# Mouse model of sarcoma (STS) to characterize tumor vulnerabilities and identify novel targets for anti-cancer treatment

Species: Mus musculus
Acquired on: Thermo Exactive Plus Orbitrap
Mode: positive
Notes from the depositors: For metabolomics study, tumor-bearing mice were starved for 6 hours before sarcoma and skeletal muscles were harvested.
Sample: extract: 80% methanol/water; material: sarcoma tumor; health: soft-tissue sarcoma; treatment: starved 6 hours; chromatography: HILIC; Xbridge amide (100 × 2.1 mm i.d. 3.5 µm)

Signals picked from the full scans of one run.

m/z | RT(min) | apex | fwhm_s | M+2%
447.068 | 7.88 | 1.2e6 | 6 | -
129.066 | 7.88 | 5.7e5 | 7 | -
229.155 | 7.90 | 8.2e7 | 6 | 1
87.044 | 7.90 | 5.0e6 | 5 | -
133.080 | 7.90 | 4.6e6 | 5 | -
86.060 | 7.90 | 4.4e6 | 6 | -
126.022 | 7.90 | 9.1e5 | 35 | -
307.084 | 7.90 | 9.0e5 | 6 | -
151.144 | 7.90 | 6.9e5 | 5 | -
191.066 | 7.90 | 5.9e5 | 5 | -
104.107 | 7.92 | 1.8e8 | 9 | -
105.110 | 7.92 | 9.9e6 | 12 | -
230.152 | 7.92 | 6.2e5 | 7 | -
198.089 | 7.92 | 5.2e5 | 10 | -
84.044 | 7.93 | 1.9e7 | 6 | -
348.134 | 7.93 | 7.7e5 | 5 | -
407.107 | 7.93 | 6.9e5 | 5 | -
147.077 | 7.95 | 1.2e8 | 7 | 1
389.180 | 7.95 | 2.2e6 | 7 | -
101.071 | 7.95 | 2.1e6 | 7 | -
169.059 | 7.95 | 1.8e6 | 7 | -
495.124 | 7.95 | 8.5e5 | 7 | -
606.158 | 7.95 | 6.1e5 | 6 | -
258.110 | 7.97 | 4.1e8 | 7 | 1
130.050 | 7.97 | 9.8e7 | 7 | 1
515.214 | 7.97 | 1.9e7 | 5 | 4
148.080 | 7.97 | 6.6e6 | 7 | -
280.092 | 7.97 | 5.2e6 | 7 | -
259.108 | 7.97 | 1.5e6 | 7 | -
184.073 | 7.97 | 1.2e6 | 6 | -
296.066 | 7.97 | 1.2e6 | 6 | -
104.110 | 7.97 | 1.2e6 | 13 | -
148.074 | 7.97 | 9.9e5 | 7 | -
133.061 | 7.97 | 5.6e5 | 3 | -
125.000 | 7.97 | 5.4e5 | 7 | -
84.044 | 7.99 | 2.0e7 | 7 | -
241.155 | 7.99 | 2.6e6 | 6 | -
176.128 | 7.99 | 8.0e5 | 6 | -
147.070 | 7.99 | 6.9e5 | 8 | -
88.039 | 7.99 | 6.1e5 | 3 | -
146.118 | 8.01 | 3.4e7 | 6 | -
106.050 | 8.01 | 9.1e6 | 6 | -
357.214 | 8.01 | 5.8e6 | 7 | 2
216.063 | 8.03 | 1.8e7 | 7 | 1
198.053 | 8.03 | 1.8e6 | 6 | -
238.045 | 8.03 | 8.4e5 | 6 | -
87.055 | 8.03 | 6.6e5 | 8 | -
431.120 | 8.03 | 5.7e5 | 5 | -
160.133 | 8.05 | 1.9e8 | 4 | -
176.103 | 8.05 | 1.3e7 | 4 | 1
133.061 | 8.05 | 6.1e6 | 8 | -
159.077 | 8.07 | 1.2e7 | 7 | 1
142.027 | 8.07 | 7.5e6 | 13 | -
113.071 | 8.07 | 1.3e6 | 6 | -
427.096 | 8.07 | 1.0e6 | 6 | 9
161.131 | 8.07 | 9.8e5 | 6 | -
198.085 | 8.07 | 7.3e5 | 6 | -
160.128 | 8.09 | 1.9e6 | 5 | -
160.140 | 8.09 | 1.3e6 | 7 | -
160.125 | 8.09 | 7.9e5 | 6 | -
140.002 | 8.09 | 6.6e5 | 18 | -
360.150 | 8.11 | 1.5e6 | 7 | -
105.111 | 8.15 | 1.4e6 | 11 | -
203.053 | 8.19 | 3.0e6 | 6 | -
218.114 | 8.19 | 2.3e6 | 5 | -
133.080 | 8.19 | 1.9e6 | 11 | -
198.097 | 8.19 | 5.3e5 | 6 | -
184.074 | 8.21 | 2.7e7 | 14 | 1
156.077 | 8.21 | 1.4e7 | 15 | -
118.086 | 8.21 | 4.1e6 | 17 | -
229.119 | 8.21 | 1.9e6 | 7 | -
241.130 | 8.21 | 1.2e6 | 6 | -
285.156 | 8.21 | 5.1e5 | 6 | -
104.107 | 8.23 | 8.8e6 | 9 | -
299.172 | 8.23 | 1.5e6 | 11 | -
270.101 | 8.25 | 8.9e5 | 6 | 4
206.056 | 8.27 | 5.7e5 | 12 | -
453.221 | 8.36 | 9.7e5 | 5 | -
124.025 | 8.36 | 9.5e5 | 37 | -
227.114 | 8.38 | 2.3e8 | 6 | 1
110.071 | 8.38 | 8.5e6 | 7 | -
210.088 | 8.38 | 8.5e6 | 6 | -
249.096 | 8.38 | 3.6e6 | 8 | -
228.112 | 8.38 | 3.3e6 | 6 | -
181.109 | 8.38 | 2.4e6 | 6 | -
209.104 | 8.38 | 1.6e6 | 6 | -
198.088 | 8.38 | 1.2e6 | 6 | -
265.070 | 8.38 | 1.0e6 | 7 | -
467.237 | 8.40 | 3.7e6 | 6 | 4
96.067 | 8.40 | 6.9e5 | 6 | -
241.130 | 8.42 | 6.8e8 | 6 | 1
121.069 | 8.42 | 1.8e7 | 7 | -
212.103 | 8.42 | 1.5e7 | 6 | 1
170.093 | 8.42 | 1.0e7 | 8 | -
242.127 | 8.42 | 9.7e6 | 6 | -
197.140 | 8.42 | 1.5e6 | 7 | -
168.113 | 8.42 | 1.3e6 | 6 | -
109.076 | 8.42 | 1.2e6 | 8 | 36
279.086 | 8.42 | 8.9e5 | 8 | -
224.103 | 8.42 | 8.9e5 | 6 | -
